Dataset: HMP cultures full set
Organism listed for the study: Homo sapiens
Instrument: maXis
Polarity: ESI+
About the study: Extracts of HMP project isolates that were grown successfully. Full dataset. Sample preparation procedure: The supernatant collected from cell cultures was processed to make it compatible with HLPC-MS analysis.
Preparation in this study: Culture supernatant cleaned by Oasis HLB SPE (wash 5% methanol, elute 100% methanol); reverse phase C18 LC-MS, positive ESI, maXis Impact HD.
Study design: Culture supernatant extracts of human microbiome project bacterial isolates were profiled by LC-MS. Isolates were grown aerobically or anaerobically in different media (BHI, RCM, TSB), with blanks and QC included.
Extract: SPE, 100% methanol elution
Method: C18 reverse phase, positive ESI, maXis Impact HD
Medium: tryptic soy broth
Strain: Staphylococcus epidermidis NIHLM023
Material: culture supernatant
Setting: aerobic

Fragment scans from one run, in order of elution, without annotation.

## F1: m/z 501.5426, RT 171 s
# m/z,Int.
136.006,1000
229.043,972
383.043,956
86.046,729
213.053,582
185.074,563
120.017,561
155.001,538
217.025,339
399.007,320
245.009,287
116.009,238
286.033,238
400.011,213
384.039,171
197.036,164
183.023,152
230.045,147
156.002,133
87.050,131
260.999,129
91.002,126
500.010,112
173.045,110
100.014,107
246.013,107
127.021,103
287.049,103
228.051,96
407.983,96
437.007,96
473.051,96
183.053,93
214.056,93
145.985,91
342.012,91

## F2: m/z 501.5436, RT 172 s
# m/z,Int.
229.039,1000
86.047,671
383.044,648
185.070,380
136.005,367
213.055,278
120.019,266
155.002,260
217.023,249
399.011,198
245.008,188
376.047,160
137.008,137
384.045,127
183.061,124
116.007,103
230.051,101
245.998,95
244.004,91
473.042,91
306.020,87
263.008,86
131.009,82
453.941,80
233.017,78
188.044,76
269.010,76
301.971,72
278.009,70
307.965,70
311.042,70
241.974,68
286.044,68
423.489,68
227.994,67
442.014,67

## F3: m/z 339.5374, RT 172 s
# m/z,Int.
212.014,1000
116.009,500
185.017,295
194.994,190
325.046,157
222.975,151
182.998,136
197.014,121
280.041,109
156.003,107
86.044,102
132.033,94
239.986,92
195.994,88
213.013,86
267.969,82
184.018,79
161.020,77
302.003,73
147.985,69
172.043,61
228.046,61
279.963,61
336.008,61
265.998,59
151.992,57
229.017,56
288.048,56
210.994,54
283.993,54
284.014,54
259.018,52
167.994,50
326.045,50
130.998,48
166.006,48

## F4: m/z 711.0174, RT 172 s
# m/z,Int.
344.016,1000
428.008,497
230.000,374
298.029,334
199.010,325
86.047,321
226.990,312
496.077,240
181.006,233
583.042,226
217.029,213
120.014,199
226.008,194
83.996,181
397.051,181
475.556,177
171.026,176
331.006,168
247.007,158
369.068,156
215.990,155
673.016,150
169.047,140
101.999,126
617.030,126
278.015,125
294.042,122
323.022,122
245.006,112
526.011,112
527.018,112
599.034,112
183.021,111
236.028,111
229.051,109
244.991,105

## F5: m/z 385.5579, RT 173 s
# m/z,Int.
120.018,1000
86.046,899
132.030,658
169.046,510
171.062,494
116.010,331
298.070,315
198.043,307
187.016,288
342.023,288
184.052,276
180.979,241
121.020,222
212.033,210
376.049,179
279.055,167
217.034,160
225.001,160
225.980,156
154.009,152
197.028,148
103.006,144
340.982,144
75.000,140
194.879,140
324.026,140
376.027,136
295.034,132
203.020,121
115.024,113
303.892,113
371.003,113
87.049,109
125.957,109
170.029,109
148.955,105

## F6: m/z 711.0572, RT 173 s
# m/z,Int.
344.015,1000
86.048,521
428.005,424
496.066,289
397.055,258
226.990,246
199.008,232
120.017,222
171.028,222
342.014,216
583.046,216
181.009,213
229.039,195
230.001,188
169.046,159
323.020,152
497.077,146
245.013,140
419.021,133
244.014,130
434.017,128
231.002,124
599.038,124
541.505,120
136.005,114
217.019,111
398.050,109
242.029,108
430.007,105
330.997,102
115.024,101
484.018,101
201.021,98
215.026,98
280.028,98
410.967,95

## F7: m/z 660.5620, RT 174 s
# m/z,Int.
344.013,1000
244.998,647
86.047,407
120.019,397
345.017,355
583.043,353
197.031,348
455.045,345
169.049,280
226.994,268
217.027,238
395.070,199
199.009,187
229.042,185
229.009,180
296.060,151
159.012,132
492.076,121
155.001,114
215.033,110
183.058,104
98.007,102
83.999,100
136.004,100
472.048,95
342.015,93
227.999,92
584.040,92
195.013,90
103.993,88
295.039,87
314.038,87
171.061,83
428.030,83
454.027,83
216.976,81

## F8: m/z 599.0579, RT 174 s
# m/z,Int.
473.052,1000
229.040,749
230.005,502
474.049,412
120.017,401
199.008,277
86.049,273
132.992,259
244.990,255
245.012,240
169.049,217
166.992,206
197.033,202
177.995,191
183.025,187
136.002,176
263.010,172
84.035,169
344.020,165
428.017,165
329.032,161
230.998,154
496.091,150
212.044,146
144.000,142
394.998,142
122.995,135
102.026,131
531.496,131
330.970,127
103.999,124
479.497,124
169.979,120
360.012,120
391.000,120
178.937,116

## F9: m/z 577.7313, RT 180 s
# m/z,Int.
200.040,1000
473.051,685
474.050,305
183.020,285
86.048,275
132.032,248
155.041,247
141.030,217
228.025,208
183.062,184
197.031,178
120.019,166
169.044,164
195.022,135
101.018,133
516.564,131
229.025,113
201.039,96
294.045,91
537.041,88
229.044,87
342.024,87
212.037,84
295.051,83
376.039,83
215.032,81
229.997,80
517.071,78
217.029,77
391.047,76
121.017,74
232.054,74
572.078,71
247.045,70
556.061,70
279.034,68

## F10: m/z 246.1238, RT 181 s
# m/z,Int.
246.124,1000
88.027,108
106.029,84
153.994,34
120.019,31
228.120,31
102.040,30
202.031,20
229.014,16
134.034,15
102.012,14
124.024,14
143.010,14
121.024,12
172.024,12
76.943,11
184.107,11
154.923,10
202.114,9
113.994,9
85.052,8
142.085,8
186.910,8
227.984,8
98.136,7
234.999,7
214.972,6

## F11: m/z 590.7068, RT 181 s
# m/z,Int.
200.041,1000
326.051,519
86.050,375
155.041,371
514.704,363
150.974,279
141.030,262
264.006,254
228.022,225
515.034,206
183.021,145
201.044,140
515.376,127
327.055,114
162.966,99
219.010,99
183.988,91
87.991,83
151.959,80
166.003,73
215.035,72
346.975,71
97.973,69
229.026,66
547.036,66
559.019,65
561.003,61
125.985,60
87.051,59
195.018,59
254.958,59
236.016,57
229.047,56
504.962,55
330.008,54
451.003,54

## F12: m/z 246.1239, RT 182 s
# m/z,Int.
246.124,1000
88.025,80
106.030,40
121.022,36
135.017,35
227.979,31
206.916,30
115.995,27
120.020,24
229.123,24
217.030,22
132.035,21
228.124,17

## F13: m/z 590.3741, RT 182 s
# m/z,Int.
200.041,1000
515.038,467
86.046,314
125.990,194
514.709,178
183.023,166
87.990,164
326.053,139
120.018,132
516.368,119
346.973,118
515.367,114
335.999,107
265.010,98
483.571,98
229.042,94
215.040,87
287.948,82
330.007,80
224.975,78
125.961,77
228.025,73
150.972,71
267.971,71
516.037,68
148.958,66
219.006,66
380.021,66
476.952,66
551.031,66
487.958,64
515.695,64
162.955,62
256.939,62
329.003,62
357.980,62

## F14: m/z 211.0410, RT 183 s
# m/z,Int.
211.043,1000
138.057,106
86.049,80
183.064,74
114.026,71
153.999,47
146.975,46
155.080,46
112.952,43
87.050,39
191.996,34
195.029,33
123.012,14

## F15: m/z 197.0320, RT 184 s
# m/z,Int.
197.030,1000
153.997,313
98.009,165
141.066,118
152.005,82
124.938,75
115.895,49
128.891,49
152.990,49
80.903,40

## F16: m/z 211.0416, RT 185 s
# m/z,Int.
211.042,1000
86.046,83
183.054,66
114.031,38
200.011,29
153.992,27
200.910,27
190.867,23
95.033,22
174.938,22
168.079,22
158.907,21
97.991,20
149.865,20
96.976,19
129.072,18
150.050,18
192.054,18
188.913,17
154.987,15
194.024,15
115.038,14
206.881,14
117.934,12
155.005,12
176.014,12

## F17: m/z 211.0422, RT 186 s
# m/z,Int.
211.042,1000
86.049,120
183.061,62
155.072,34
138.057,33
137.990,32
161.927,27
199.971,27
123.945,26
150.966,26
177.908,26
194.027,25
115.943,23
153.996,23
182.927,23
98.927,23
197.904,23
125.926,22
185.072,21
98.007,20
134.882,20
194.047,20
113.015,18
143.923,13
209.032,11

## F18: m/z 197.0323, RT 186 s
# m/z,Int.
197.030,1000
169.048,124
153.996,89
98.008,74
84.038,58
97.009,57
181.025,57
126.013,52
121.016,43
154.816,41
120.016,40
121.032,38
141.065,38
100.017,31
136.978,22
152.990,21

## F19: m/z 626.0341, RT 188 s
# m/z,Int.
273.005,1000
397.996,760
326.053,686
177.975,604
205.956,542
211.041,409
300.990,404
183.059,349
116.011,176
511.027,167
327.060,138
399.002,123
187.954,114
159.971,113
86.050,112
229.039,86
301.991,83
212.042,80
274.004,70
512.024,63
500.465,51
184.056,46
511.279,46
206.951,45
622.721,45
334.977,44
504.157,44
178.976,43
466.893,43
474.903,43
483.042,43
576.971,43
622.033,43
207.851,42
328.986,40
622.944,38

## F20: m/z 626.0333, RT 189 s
# m/z,Int.
273.006,1000
397.994,675
326.054,618
211.043,558
300.988,542
205.958,508
177.974,464
183.061,422
511.028,218
229.043,148
327.055,140
116.009,135
398.990,121
159.972,112
212.045,107
301.994,86
187.954,85
622.742,71
274.008,67
483.049,59
275.010,55
328.058,48
206.961,47
178.980,42
86.048,41
591.779,34
370.010,33
414.994,32
460.026,32
117.015,31
512.043,30
131.993,29
136.005,28
188.962,28
470.261,26
616.951,26

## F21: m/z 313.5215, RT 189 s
# m/z,Int.
116.010,1000
273.008,768
177.975,729
205.961,435
300.984,420
86.047,280
238.909,134
186.975,116
137.075,110
135.025,107
274.011,92
199.053,89
83.002,86
133.975,83
201.035,83
309.021,83
147.048,80
132.972,77
159.973,77
183.062,77
143.036,74
193.028,74
230.978,74
246.911,74
198.952,71
256.108,71
113.029,68
131.975,68
180.990,68
155.032,65
163.010,65
76.881,62
98.994,62
269.987,62
74.889,60
136.974,60

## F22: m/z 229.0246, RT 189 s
# m/z,Int.
229.021,1000
214.009,188
181.004,111
214.041,105
172.985,83
128.884,71
210.013,68
215.018,68
109.016,66
144.011,66
211.071,66
200.012,63
136.049,57
138.035,57
160.017,57
201.047,57
212.999,57
112.003,48
118.987,48
125.007,48
159.013,48
118.020,37

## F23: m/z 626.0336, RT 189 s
# m/z,Int.
326.052,1000
273.007,671
211.042,617
397.995,467
300.986,429
205.956,370
177.973,308
183.062,263
398.999,202
511.033,137
116.009,133
159.972,106
622.730,103
327.055,101
229.048,99
212.045,81
301.982,73
531.707,67
626.030,63
529.003,62
274.018,61
254.998,57
483.040,55
552.698,54
274.001,53
484.439,50
349.302,49
550.223,49
158.012,46
227.877,46
328.037,46
452.752,46
178.983,45
185.060,45
512.020,44
623.737,44

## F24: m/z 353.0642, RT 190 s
# m/z,Int.
353.062,1000
324.934,178
308.963,122
306.933,105
273.009,101
283.686,101
301.952,101
150.821,98
164.029,94
267.999,91
144.007,87
350.976,84
74.890,80
253.927,80
256.943,80
340.353,80
183.983,77
234.906,77
153.945,66
306.011,66
335.040,66
346.028,66
193.016,63
309.003,63
190.988,59
254.851,59
330.961,56
288.971,45
298.922,45
257.956,42

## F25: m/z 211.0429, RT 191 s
# m/z,Int.
211.043,1000
86.049,317
153.995,190
183.062,119
98.008,76
193.000,56
156.000,54
148.983,53
206.847,48
134.990,44
138.068,44
195.997,41
155.076,39
167.002,39
194.024,39
95.030,36
184.058,36
192.046,36
170.024,34
171.018,34
156.073,27
207.931,27
121.036,24
208.161,22

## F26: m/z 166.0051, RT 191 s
# m/z,Int.
120.018,1000
166.007,480
84.914,213
103.000,147
143.919,94
93.020,81
121.020,81
130.978,81
144.990,76
161.926,74
132.946,69
150.965,69
102.919,61
139.057,61
93.978,56
141.947,53

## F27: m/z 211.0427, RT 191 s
# m/z,Int.
211.042,1000
86.048,217
183.060,194
98.007,68
188.950,61
166.040,59
129.867,55
188.992,52
152.992,50
193.065,47
124.924,45
145.024,45
195.974,45
87.051,38
153.994,36
135.021,33
164.925,33
167.058,33
168.073,33
131.865,31
138.059,24

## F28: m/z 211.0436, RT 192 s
# m/z,Int.
211.044,1000
86.047,199
183.060,147
153.999,84
140.061,69
156.080,60
138.062,49
184.058,45
202.924,45
113.997,44
126.014,40
84.911,37
81.981,35
127.020,34
129.868,32
187.230,32
136.997,30
172.888,30
194.024,30

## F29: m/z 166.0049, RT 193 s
# m/z,Int.
120.019,1000
139.985,166
143.924,155
144.104,119
137.046,115
146.929,115
141.973,112
84.034,101
102.916,101
85.029,97
103.007,97
123.008,86
106.991,79
84.915,76
121.973,72
149.981,72
139.053,58
152.990,47

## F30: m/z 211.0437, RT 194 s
# m/z,Int.
211.043,1000
86.045,134
98.010,131
153.998,122
87.051,88
138.061,66
155.080,61
98.044,55
81.035,53
156.978,52
114.031,50
133.902,50
154.999,46
140.998,42
146.928,41
86.011,39
146.905,37
148.036,37
183.058,20

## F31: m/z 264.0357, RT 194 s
# m/z,Int.
166.005,1000
120.019,568
121.022,233
99.029,229
237.854,153
148.940,123
166.907,123
170.879,106
166.999,102
190.014,97
229.962,97
195.864,93
217.932,85
208.938,81
130.935,76
254.874,76
201.912,72
134.936,68
207.993,68
244.976,59
128.989,51
182.917,47

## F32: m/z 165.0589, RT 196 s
# m/z,Int.
138.059,1000
96.031,541
120.019,409
111.059,294
82.019,247
165.059,165
150.007,161
139.057,154
137.996,108
110.041,97
141.002,97
97.934,93
88.960,79
161.927,79
160.935,75
120.921,61
123.040,57

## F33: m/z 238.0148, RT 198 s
# m/z,Int.
238.012,1000
135.976,123
154.007,111
176.011,105
228.997,96
196.928,93
120.008,86
175.971,86
129.892,83
194.006,83
128.010,80
84.911,77
224.933,77
178.995,71
203.997,71
117.007,65
125.967,65
130.040,65
172.022,65
186.904,65
126.978,62
208.975,59
152.982,56
187.965,56
218.915,52
163.975,49
195.005,49
179.999,37
206.000,37

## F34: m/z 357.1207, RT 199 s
# m/z,Int.
357.122,1000
175.038,103
112.027,97
253.929,95
158.015,85
298.948,79
296.959,75
88.027,68
180.999,66
299.000,66
230.986,64
245.019,62
259.021,62
95.010,58
345.271,58
136.987,56
307.774,56
202.921,54
296.872,54
144.975,52
315.148,50
222.834,48
298.848,48
198.896,44
199.052,44
300.940,44
308.942,44
96.008,41
185.999,41
234.889,41
81.024,39
321.068,39
337.094,39
83.993,37
115.024,35
232.176,35

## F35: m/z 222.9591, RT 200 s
# m/z,Int.
222.958,1000
208.912,409
210.932,173
188.037,146
184.955,141
92.002,132
190.914,132
208.947,127
168.950,114
134.957,91
191.907,86
120.016,82
196.878,82
138.841,77
188.923,77
162.891,73
148.973,68
155.898,68
172.934,64
180.877,50

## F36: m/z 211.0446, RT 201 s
# m/z,Int.
211.046,1000
98.008,129
86.051,76
198.982,64
126.064,61
183.063,59
172.870,54
193.035,54
155.065,49
123.057,47
154.000,42
193.986,42
138.062,40
166.041,37
178.959,34
86.930,32
148.993,32
194.999,30
168.883,27
149.865,20

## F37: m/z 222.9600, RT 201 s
# m/z,Int.
222.959,1000
208.909,428
148.941,361
84.121,302
150.952,294
141.891,244
172.922,235
198.041,235
207.044,235
152.972,219
158.973,219
83.985,193
190.915,193
180.018,185
191.036,168
85.974,160
171.946,160
121.011,151
140.071,143
205.070,143
113.931,134
158.927,134
182.993,134
191.915,126

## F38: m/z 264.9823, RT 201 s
# m/z,Int.
264.981,1000
247.958,155
241.010,115
179.013,98
160.986,88
258.939,84
192.987,81
125.994,74
236.995,71
238.915,68
195.060,64
228.910,57
245.899,57
82.894,54
222.927,54
224.934,51

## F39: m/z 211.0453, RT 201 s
# m/z,Int.
211.046,1000
86.048,108
84.913,97
98.008,90
183.055,80
114.033,72
125.923,58
166.948,43
182.931,40
186.001,40
190.951,40
126.961,36
130.936,36
200.915,36
203.983,36
205.934,36
194.014,35
184.062,31
83.999,29
208.053,28
192.006,26
97.992,25
110.016,25
153.980,25
153.999,25

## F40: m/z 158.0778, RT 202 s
# m/z,Int.
158.078,1000
149.888,146
152.050,107
131.904,97
130.000,83
146.888,78
130.927,63
